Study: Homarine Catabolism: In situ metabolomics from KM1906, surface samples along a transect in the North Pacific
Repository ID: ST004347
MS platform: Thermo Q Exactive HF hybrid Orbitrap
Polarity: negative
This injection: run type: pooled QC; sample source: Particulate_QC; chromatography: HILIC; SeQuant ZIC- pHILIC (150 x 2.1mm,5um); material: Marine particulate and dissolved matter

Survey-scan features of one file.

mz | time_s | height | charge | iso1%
103.003 | 784 | 3.6e5 | - | -
212.132 | 784 | 9.9e4 | - | -
71.013 | 784 | 7.4e4 | - | -
146.035 | 784 | 5.8e4 | - | -
143.071 | 785 | 6.1e4 | - | -
72.992 | 785 | 5.7e4 | - | -
212.937 | 785 | 5.6e4 | - | -
124.002 | 786 | 4.1e4 | - | -
212.235 | 787 | 2.3e5 | - | -
107.024 | 787 | 9.1e4 | - | -
125.035 | 787 | 8.4e4 | - | -
102.055 | 787 | 4.6e4 | - | -
87.044 | 788 | 2.4e5 | - | -
141.000 | 788 | 2.4e5 | - | -
152.986 | 788 | 1.1e5 | - | -
94.931 | 788 | 8.0e4 | - | -
214.934 | 788 | 6.6e4 | - | -
173.977 | 788 | 5.9e4 | - | -
185.010 | 788 | 4.9e4 | - | -
164.939 | 789 | 6.0e4 | - | -
95.028 | 789 | 5.5e4 | - | -
141.966 | 789 | 5.5e4 | - | -
137.940 | 789 | 4.5e4 | - | -
92.959 | 790 | 2.1e5 | - | -
212.018 | 791 | 8.8e4 | - | -
93.017 | 791 | 4.8e4 | - | -
108.936 | 792 | 4.5e4 | - | -
142.962 | 793 | 6.5e4 | - | -
172.976 | 795 | 1.9e5 | - | -
228.070 | 795 | 1.3e5 | - | -
107.049 | 795 | 8.2e4 | - | -
193.973 | 795 | 5.8e4 | - | -
211.278 | 798 | 1.3e5 | - | -
212.876 | 798 | 1.2e5 | - | -
130.040 | 798 | 1.1e5 | - | -
161.045 | 798 | 1.0e5 | - | -
87.008 | 798 | 7.9e4 | - | -
150.066 | 798 | 6.8e4 | - | -
235.122 | 798 | 5.5e4 | - | -
189.078 | 798 | 4.7e4 | - | -
179.055 | 799 | 1.7e5 | - | -
135.982 | 799 | 8.9e4 | - | -
337.907 | 799 | 7.0e4 | - | -
235.953 | 799 | 6.5e4 | - | -
123.935 | 799 | 3.6e4 | - | -
61.001 | 800 | 2.2e5 | - | -
94.963 | 800 | 1.0e5 | - | -
325.185 | 800 | 7.8e4 | - | -
122.035 | 800 | 7.8e4 | - | -
346.872 | 800 | 7.7e4 | - | -
107.043 | 800 | 7.3e4 | - | -
135.970 | 800 | 5.4e4 | - | -
293.176 | 800 | 4.3e4 | - | -
212.132 | 801 | 1.0e5 | - | -
341.109 | 801 | 9.6e4 | - | -
283.630 | 801 | 6.7e4 | - | -
63.961 | 801 | 6.2e4 | - | -
117.091 | 802 | 1.4e5 | - | -
123.981 | 802 | 4.2e4 | - | -
503.163 | 802 | 2.1e5 | 1 | 25
227.202 | 803 | 7.0e4 | - | -
288.958 | 803 | 5.7e4 | - | -
241.012 | 804 | 2.4e5 | - | -
227.031 | 804 | 1.2e5 | - | -
149.962 | 804 | 1.2e5 | - | -
210.059 | 805 | 2.8e5 | - | -
195.906 | 805 | 5.1e4 | - | -
206.952 | 806 | 2.8e5 | - | -
157.997 | 806 | 6.5e4 | - | -
151.039 | 806 | 6.2e4 | - | -
87.008 | 806 | 5.3e4 | - | -
99.019 | 806 | 4.3e4 | - | -
117.018 | 808 | 7.7e4 | - | -
230.967 | 808 | 6.2e4 | - | -
263.912 | 809 | 4.3e4 | - | -
257.948 | 810 | 5.1e4 | - | -
256.947 | 811 | 1.2e5 | - | -
63.961 | 811 | 4.9e4 | - | -
211.912 | 812 | 3.1e5 | - | -
116.928 | 812 | 2.3e5 | - | -
94.931 | 812 | 7.8e4 | - | -
311.169 | 812 | 7.5e4 | - | -
61.970 | 812 | 6.8e4 | - | -
212.235 | 812 | 2.9e5 | - | -
237.124 | 812 | 6.9e4 | - | -
95.028 | 812 | 5.9e4 | - | -
283.630 | 812 | 5.3e4 | - | -
165.040 | 812 | 3.6e4 | - | -
61.018 | 813 | 3.4e5 | - | -
192.972 | 813 | 2.0e5 | - | -
212.241 | 813 | 1.8e5 | - | -
188.954 | 813 | 6.2e4 | - | -
146.024 | 813 | 5.4e4 | - | -
219.175 | 813 | 5.1e4 | - | -
138.066 | 813 | 4.7e4 | - | -
194.970 | 813 | 4.4e4 | - | -
222.930 | 814 | 5.0e4 | - | -
103.039 | 814 | 4.1e4 | - | -
99.988 | 815 | 4.2e4 | - | -
191.975 | 816 | 2.1e5 | - | -
227.031 | 816 | 9.1e4 | - | -
143.071 | 816 | 6.5e4 | - | -
346.871 | 816 | 4.7e4 | - | -
214.081 | 817 | 3.8e5 | - | -
173.977 | 817 | 6.8e4 | - | -
114.019 | 817 | 6.0e4 | - | -
214.934 | 817 | 6.0e4 | - | -
136.979 | 817 | 5.9e4 | - | -
110.035 | 817 | 4.5e4 | - | -
61.115 | 818 | 1.4e5 | - | -
190.918 | 818 | 6.5e4 | - | -
157.997 | 818 | 5.1e4 | - | -
129.018 | 818 | 4.8e4 | - | -
162.067 | 818 | 4.6e4 | - | -
227.027 | 819 | 9.3e4 | - | -
249.970 | 819 | 8.3e4 | - | -
125.899 | 819 | 7.8e4 | - | -
180.958 | 819 | 6.4e4 | - | -
175.062 | 819 | 5.5e4 | - | -
135.035 | 819 | 5.5e4 | - | -
198.956 | 820 | 1.2e5 | - | -
263.912 | 820 | 5.4e4 | - | -
170.027 | 820 | 4.1e4 | - | -
207.953 | 821 | 7.7e4 | - | -
288.910 | 821 | 4.6e4 | - | -
146.045 | 821 | 8.9e4 | - | -
156.943 | 823 | 1.3e5 | - | -
193.973 | 823 | 5.8e4 | - | -
141.965 | 823 | 5.5e4 | - | -
227.202 | 823 | 4.5e4 | - | -
123.981 | 823 | 3.9e4 | - | -
83.024 | 824 | 3.6e5 | - | -
96.008 | 824 | 7.7e4 | - | -
65.997 | 824 | 6.4e4 | - | -
132.056 | 825 | 4.1e5 | - | -
91.029 | 825 | 2.8e5 | - | -
145.051 | 825 | 2.4e5 | - | -
92.024 | 825 | 2.3e5 | - | -
148.051 | 825 | 1.9e5 | - | -
68.013 | 825 | 1.9e5 | - | -
150.066 | 825 | 1.7e5 | - | -
136.051 | 825 | 1.6e5 | - | -
122.035 | 825 | 1.5e5 | - | -
157.051 | 825 | 1.3e5 | - | -
82.029 | 825 | 1.3e5 | - | -
133.051 | 825 | 1.2e5 | - | -
171.067 | 825 | 1.2e5 | - | -
65.013 | 825 | 1.1e5 | - | -
123.055 | 825 | 1.1e5 | - | -
95.024 | 825 | 1.1e5 | - | -
82.040 | 825 | 1.0e5 | - | -
129.055 | 825 | 8.8e4 | - | -
93.008 | 825 | 7.9e4 | - | -
110.035 | 825 | 6.8e4 | - | -
124.051 | 825 | 6.3e4 | - | -
98.966 | 829 | 1.7e5 | - | -
129.091 | 829 | 1.5e5 | - | -
665.215 | 830 | 2.3e5 | - | -
210.908 | 830 | 2.3e5 | - | -
214.917 | 831 | 4.1e5 | - | -
336.834 | 831 | 4.0e5 | - | -
272.855 | 864 | 2.4e5 | - | -
249.977 | 865 | 3.3e5 | - | -
154.905 | 867 | 2.4e5 | - | -
210.908 | 868 | 3.8e5 | - | -
134.035 | 868 | 2.3e5 | - | -
238.879 | 869 | 2.8e5 | - | -
165.019 | 869 | 1.7e5 | - | -
214.917 | 870 | 3.6e5 | - | -
115.075 | 870 | 3.1e5 | - | -
176.932 | 871 | 3.3e5 | - | -
117.018 | 871 | 1.9e5 | - | -
117.091 | 871 | 1.2e5 | - | -
215.010 | 872 | 1.9e5 | - | -
227.058 | 872 | 1.1e5 | - | -
175.936 | 875 | 2.2e5 | - | -
98.024 | 875 | 1.3e5 | - | -
218.944 | 875 | 8.0e4 | - | -
214.081 | 876 | 3.8e5 | - | -
253.914 | 876 | 1.8e5 | - | -
374.899 | 876 | 1.3e5 | - | -
133.013 | 876 | 1.1e5 | - | -
348.903 | 876 | 3.4e5 | - | -
61.018 | 876 | 3.1e5 | - | -
254.911 | 876 | 2.3e5 | - | -
212.241 | 876 | 1.4e5 | - | -
254.919 | 876 | 8.7e4 | - | -
211.912 | 878 | 2.9e5 | - | -
330.893 | 878 | 1.9e5 | - | -
123.901 | 878 | 1.1e5 | - | -
272.922 | 878 | 9.2e4 | - | -
398.806 | 878 | 8.7e4 | - | -
271.925 | 878 | 8.6e4 | - | -
135.035 | 878 | 6.4e4 | - | -
350.899 | 878 | 6.2e4 | - | -
95.975 | 879 | 9.3e4 | - | -
200.986 | 881 | 1.7e5 | - | -
253.922 | 882 | 6.5e4 | - | -
237.124 | 883 | 8.3e4 | - | -
123.055 | 883 | 7.2e4 | - | -
258.874 | 883 | 6.2e4 | - | -
116.949 | 883 | 5.8e4 | - | -
141.000 | 884 | 3.2e5 | - | -
173.957 | 884 | 7.1e4 | - | -
242.873 | 885 | 1.3e5 | - | -
212.132 | 885 | 1.1e5 | - | -
65.997 | 885 | 7.6e4 | - | -
211.912 | 886 | 3.2e5 | - | -
156.000 | 886 | 1.3e5 | - | -
93.018 | 886 | 1.1e5 | - | -
85.028 | 886 | 1.0e5 | - | -
283.638 | 886 | 6.6e4 | - | -
87.044 | 887 | 2.6e5 | - | -
318.848 | 887 | 7.6e4 | - | -
94.956 | 887 | 6.6e4 | - | -
96.941 | 888 | 1.9e5 | - | -
189.040 | 888 | 9.3e4 | - | -
232.924 | 888 | 9.1e4 | - | -
249.970 | 888 | 9.0e4 | - | -
99.019 | 888 | 6.5e4 | - | -
115.003 | 888 | 6.4e4 | - | -
111.019 | 888 | 5.3e4 | - | -
157.011 | 888 | 1.0e5 | - | -
95.024 | 888 | 7.6e4 | - | -
92.049 | 889 | 2.6e5 | - | -
240.871 | 889 | 2.0e5 | - | -
256.237 | 889 | 1.2e5 | - | -
107.043 | 889 | 8.1e4 | - | -
157.051 | 889 | 7.2e4 | - | -
172.976 | 889 | 6.3e4 | - | -
122.035 | 890 | 8.5e4 | - | -
107.024 | 890 | 6.9e4 | - | -
123.979 | 890 | 4.7e4 | - | -
212.235 | 891 | 2.4e5 | - | -
112.998 | 891 | 6.7e4 | - | -
102.055 | 892 | 7.5e4 | - | -
151.039 | 892 | 4.8e4 | - | -
92.959 | 893 | 1.2e5 | - | -
236.870 | 893 | 1.0e5 | - | -
135.982 | 894 | 7.3e4 | - | -
88.003 | 894 | 5.6e4 | - | -
273.884 | 895 | 1.6e5 | - | -
63.961 | 895 | 5.2e4 | - | -
93.020 | 895 | 4.6e4 | - | -
272.855 | 896 | 7.6e4 | - | -
316.891 | 896 | 5.4e4 | - | -
107.043 | 897 | 1.5e5 | - | -
95.024 | 897 | 1.3e5 | - | -
148.112 | 897 | 1.3e5 | - | -
82.040 | 897 | 1.2e5 | - | -
114.019 | 897 | 8.0e4 | - | -
227.020 | 898 | 1.3e5 | - | -
239.872 | 898 | 9.6e4 | - | -
103.998 | 898 | 7.8e4 | - | -
102.988 | 898 | 6.7e4 | - | -
100.985 | 899 | 2.1e5 | - | -
88.987 | 899 | 1.9e5 | - | -
175.024 | 899 | 7.8e4 | - | -
215.082 | 899 | 7.7e4 | - | -
135.035 | 899 | 7.0e4 | - | -
237.124 | 899 | 6.4e4 | - | -
125.035 | 899 | 6.3e4 | - | -
118.926 | 899 | 6.3e4 | - | -
350.861 | 900 | 1.0e5 | - | -
288.950 | 900 | 9.6e4 | - | -
325.185 | 900 | 7.3e4 | - | -
311.169 | 900 | 7.1e4 | - | -
232.924 | 900 | 6.5e4 | - | -
215.083 | 901 | 6.5e4 | - | -
99.019 | 901 | 5.3e4 | - | -
165.040 | 901 | 5.0e4 | - | -
198.078 | 902 | 6.3e4 | - | -
91.980 | 902 | 5.8e4 | - | -
151.039 | 902 | 5.4e4 | - | -
237.871 | 903 | 1.5e5 | - | -
238.870 | 903 | 1.5e5 | - | -
212.240 | 903 | 8.9e4 | - | -
96.941 | 903 | 5.6e4 | - | -
80.011 | 904 | 7.2e4 | - | -
111.019 | 904 | 5.5e4 | - | -
177.078 | 905 | 6.6e4 | - | -
234.872 | 906 | 1.4e5 | - | -
175.062 | 906 | 1.1e5 | - | -
212.132 | 906 | 1.0e5 | - | -
74.024 | 906 | 8.9e4 | - | -
88.003 | 906 | 4.7e4 | - | -
194.931 | 907 | 4.0e5 | - | -
138.937 | 907 | 3.8e5 | - | -
65.997 | 907 | 8.3e4 | - | -
219.175 | 907 | 6.8e4 | - | -
114.019 | 908 | 6.4e4 | - | -
94.956 | 908 | 6.3e4 | - | -
116.949 | 908 | 6.2e4 | - | -
76.997 | 908 | 4.5e4 | - | -
131.035 | 908 | 2.0e5 | - | -
90.009 | 908 | 1.3e5 | - | -
93.008 | 908 | 1.0e5 | - | -
114.935 | 909 | 6.3e4 | - | -
94.029 | 910 | 5.0e4 | - | -
145.051 | 911 | 3.6e5 | - | -
120.056 | 911 | 2.5e5 | - | -
121.051 | 911 | 2.5e5 | - | -
118.040 | 911 | 2.4e5 | - | -
130.040 | 911 | 2.1e5 | - | -
105.045 | 911 | 1.9e5 | - | -
122.035 | 911 | 1.5e5 | - | -
162.067 | 911 | 1.4e5 | - | -
186.078 | 911 | 1.0e5 | - | -
149.046 | 911 | 9.7e4 | - | -
234.923 | 911 | 6.6e4 | - | -
137.035 | 911 | 6.3e4 | - | -
172.007 | 912 | 5.7e4 | - | -
100.039 | 912 | 5.7e4 | - | -
227.022 | 913 | 1.1e5 | - | -
237.124 | 913 | 6.7e4 | - | -
95.951 | 913 | 4.7e4 | - | -
252.921 | 915 | 1.6e5 | - | -
259.023 | 915 | 5.5e4 | - | -
165.040 | 915 | 5.2e4 | - | -
311.169 | 915 | 4.7e4 | - | -
253.922 | 916 | 7.4e4 | - | -
151.039 | 916 | 6.7e4 | - | -
61.001 | 917 | 1.8e5 | - | -
128.967 | 917 | 9.0e4 | - | -
284.268 | 917 | 9.6e4 | - | -
61.027 | 917 | 6.6e4 | - | -
212.240 | 918 | 1.2e5 | - | -
94.931 | 918 | 5.3e4 | - | -
211.912 | 919 | 2.6e5 | - | -
268.899 | 919 | 9.3e4 | - | -
97.010 | 919 | 5.8e4 | - | -
140.982 | 919 | 5.3e4 | - | -
61.017 | 920 | 4.0e5 | - | -
252.915 | 920 | 3.5e5 | - | -
174.937 | 920 | 3.1e5 | - | -
314.865 | 920 | 2.7e5 | - | -
136.891 | 920 | 1.7e5 | - | -
97.009 | 920 | 1.6e5 | - | -
133.013 | 920 | 1.2e5 | - | -
154.905 | 920 | 9.4e4 | - | -
288.950 | 920 | 9.2e4 | - | -
208.934 | 920 | 6.2e4 | - | -
123.976 | 920 | 3.9e4 | - | -
61.017 | 921 | 3.1e5 | - | -
131.035 | 922 | 1.5e5 | - | -
159.067 | 922 | 1.4e5 | - | -
133.051 | 922 | 1.3e5 | - | -
149.046 | 922 | 6.0e4 | - | -
186.078 | 924 | 1.1e5 | - | -
147.067 | 924 | 9.6e4 | - | -
125.035 | 924 | 7.8e4 | - | -
102.988 | 924 | 7.7e4 | - | -
121.040 | 924 | 7.0e4 | - | -
189.078 | 924 | 6.9e4 | - | -
198.078 | 924 | 6.7e4 | - | -
166.054 | 925 | 1.4e5 | - | -
210.972 | 927 | 1.2e5 | - | -
93.020 | 927 | 8.9e4 | - | -
337.906 | 927 | 6.8e4 | - | -
325.184 | 927 | 5.8e4 | - | -
97.040 | 927 | 5.4e4 | - | -
177.078 | 927 | 5.4e4 | - | -
100.039 | 927 | 4.7e4 | - | -
103.039 | 927 | 3.9e4 | - | -
135.035 | 927 | 4.8e4 | - | -
115.003 | 928 | 1.2e5 | - | -
227.017 | 928 | 1.1e5 | - | -
206.163 | 928 | 7.0e4 | - | -
68.024 | 928 | 6.4e4 | - | -
93.017 | 928 | 5.4e4 | - | -
237.124 | 933 | 7.0e4 | - | -
102.988 | 934 | 8.4e4 | - | -
97.009 | 934 | 6.1e4 | - | -
143.071 | 934 | 5.4e4 | - | -
95.975 | 934 | 5.4e4 | - | -
176.895 | 934 | 5.0e4 | - | -
238.879 | 934 | 4.7e4 | - | -
136.891 | 935 | 8.4e4 | - | -
157.011 | 935 | 8.3e4 | - | -
112.998 | 935 | 8.3e4 | - | -
80.011 | 935 | 6.1e4 | - | -
91.029 | 936 | 3.3e5 | - | -
68.013 | 936 | 2.6e5 | - | -
82.029 | 936 | 2.1e5 | - | -
66.009 | 936 | 1.7e5 | - | -
65.997 | 936 | 1.5e5 | - | -
81.045 | 936 | 1.5e5 | - | -
110.035 | 936 | 1.0e5 | - | -
175.062 | 936 | 9.3e4 | - | -
138.066 | 936 | 7.2e4 | - | -
196.903 | 936 | 1.5e5 | - | -
288.950 | 936 | 6.5e4 | - | -
157.000 | 936 | 5.1e4 | - | -
211.912 | 937 | 2.6e5 | - | -
219.175 | 937 | 7.4e4 | - | -
107.049 | 937 | 4.4e4 | - | -
61.017 | 938 | 3.5e5 | - | -
117.928 | 938 | 3.1e5 | - | -
270.066 | 938 | 1.7e5 | - | -
227.014 | 938 | 1.1e5 | - | -
